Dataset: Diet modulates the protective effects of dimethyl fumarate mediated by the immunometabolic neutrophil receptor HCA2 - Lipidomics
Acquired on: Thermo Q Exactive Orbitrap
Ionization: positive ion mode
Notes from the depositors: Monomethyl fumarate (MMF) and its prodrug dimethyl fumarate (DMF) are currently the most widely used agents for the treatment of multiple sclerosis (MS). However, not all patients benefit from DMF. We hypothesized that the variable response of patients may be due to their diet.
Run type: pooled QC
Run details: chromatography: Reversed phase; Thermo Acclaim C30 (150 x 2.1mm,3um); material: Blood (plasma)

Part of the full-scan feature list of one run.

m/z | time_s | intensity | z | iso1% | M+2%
826.187 | 179 | 4.3e6 | - | - | -
534.292 | 179 | 3.8e6 | - | - | -
811.511 | 179 | 3.5e6 | 3 | 95 | -
723.207 | 179 | 3.1e6 | 2 | 58 | -
734.213 | 179 | 3.0e6 | 1 | 41 | -
928.580 | 179 | 3.0e6 | 3 | 196 | -
957.930 | 179 | 2.7e6 | 3 | 119 | -
745.219 | 179 | 2.3e6 | - | - | -
892.072 | 179 | 2.1e6 | 2 | 62 | -
778.489 | 179 | 2.1e6 | - | - | -
711.949 | 179 | 2.1e6 | - | - | -
914.085 | 179 | 1.8e6 | - | - | -
659.427 | 179 | 1.5e6 | - | - | -
722.956 | 179 | 1.5e6 | - | - | -
586.305 | 179 | 1.4e6 | - | - | -
935.594 | 179 | 1.4e6 | - | - | -
915.917 | 179 | 1.2e6 | - | - | -
861.541 | 179 | 1.1e6 | - | - | -
703.119 | 179 | 1.0e6 | - | - | -
835.187 | 179 | 9.9e5 | - | - | -
855.538 | 182 | 6.4e6 | 1 | 36 | -
869.879 | 182 | 5.6e6 | 3 | 133 | -
840.862 | 182 | 4.8e6 | 3 | 79 | -
884.555 | 182 | 4.4e6 | 3 | 146 | -
856.207 | 182 | 3.2e6 | - | - | -
826.522 | 182 | 2.9e6 | 3 | 80 | -
723.458 | 182 | 2.8e6 | - | - | -
847.545 | 182 | 2.7e6 | 2 | 87 | -
1081.634 | 182 | 2.6e6 | - | - | -
820.511 | 182 | 2.1e6 | - | - | -
825.531 | 182 | 1.8e6 | - | - | -
690.188 | 182 | 1.6e6 | - | - | -
856.880 | 182 | 1.6e6 | - | - | -
803.517 | 182 | 1.3e6 | - | - | -
496.307 | 184 | 5.5e6 | - | - | -
869.559 | 184 | 3.6e6 | 2 | 63 | -
972.606 | 184 | 3.5e6 | 3 | 123 | -
885.895 | 184 | 2.7e6 | 3 | 105 | -
871.891 | 184 | 2.4e6 | - | - | -
712.201 | 184 | 2.3e6 | - | - | -
915.245 | 184 | 2.3e6 | - | - | -
893.889 | 184 | 2.1e6 | - | - | -
1014.150 | 188 | 4.4e6 | - | - | -
1029.623 | 188 | 3.8e6 | 1 | 77 | 62
313.271 | 188 | 1.6e6 | - | - | -
855.873 | 191 | 4.7e6 | - | - | -
1534.992 | 191 | 4.3e6 | 1 | 86 | -
840.528 | 191 | 3.7e6 | 1 | 82 | 28
712.451 | 191 | 3.5e6 | - | - | -
812.180 | 191 | 2.5e6 | 3 | 91 | -
811.177 | 191 | 2.5e6 | - | - | -
871.219 | 191 | 2.4e6 | - | - | -
700.944 | 191 | 2.0e6 | - | - | -
702.451 | 191 | 7.5e5 | - | - | -
572.367 | 194 | 9.1e6 | 1 | 29 | -
855.204 | 194 | 5.3e6 | - | - | -
454.290 | 194 | 4.2e6 | - | - | -
825.852 | 194 | 3.8e6 | 1 | 62 | -
792.176 | 194 | 1.1e6 | - | - | -
1057.784 | 197 | 6.4e6 | - | - | -
511.385 | 197 | 4.2e6 | - | - | -
796.502 | 197 | 2.8e6 | 3 | 108 | -
767.485 | 197 | 2.7e6 | - | - | -
781.827 | 197 | 1.5e6 | 3 | 147 | -
752.474 | 197 | 1.5e6 | 3 | 109 | -
762.491 | 197 | 1.4e6 | 3 | 129 | -
522.311 | 200 | 5.0e6 | - | - | -
733.140 | 200 | 4.1e6 | 3 | 94 | -
1002.642 | 200 | 2.9e6 | 2 | 142 | -
748.485 | 200 | 2.0e6 | - | - | -
777.165 | 200 | 2.0e6 | 3 | 136 | -
1047.170 | 200 | 1.8e6 | - | - | -
880.072 | 200 | 1.7e6 | 2 | 64 | -
782.829 | 200 | 1.4e6 | - | - | -
621.742 | 200 | 1.0e6 | - | - | -
487.349 | 203 | 5.1e6 | - | - | -
480.305 | 203 | 3.5e6 | - | - | -
560.307 | 203 | 3.0e6 | - | - | -
492.304 | 203 | 1.7e6 | - | - | -
901.583 | 203 | 1.5e6 | 2 | 84 | -
763.495 | 203 | 6.0e5 | - | - | -
689.115 | 205 | 8.4e6 | 3 | 108 | -
540.362 | 205 | 8.1e6 | 1 | 24 | -
958.616 | 205 | 7.0e6 | 2 | 100 | -
703.790 | 205 | 5.4e6 | 3 | 136 | -
718.465 | 205 | 4.6e6 | 3 | 109 | -
980.629 | 205 | 4.4e6 | 2 | 123 | -
748.151 | 205 | 3.2e6 | - | - | -
848.508 | 205 | 2.6e6 | 2 | 91 | -
1024.656 | 205 | 2.5e6 | 2 | 94 | -
1091.695 | 205 | 2.2e6 | - | - | -
857.556 | 205 | 2.0e6 | 2 | 77 | -
892.534 | 205 | 1.9e6 | 1 | 78 | -
636.418 | 205 | 1.5e6 | 3 | 63 | -
871.525 | 205 | 1.4e6 | - | - | -
719.468 | 205 | 1.4e6 | - | - | -
924.097 | 205 | 1.2e6 | - | - | -
928.089 | 205 | 1.0e6 | - | - | -
734.144 | 205 | 1.0e6 | - | - | -
862.007 | 205 | 9.1e5 | - | - | -
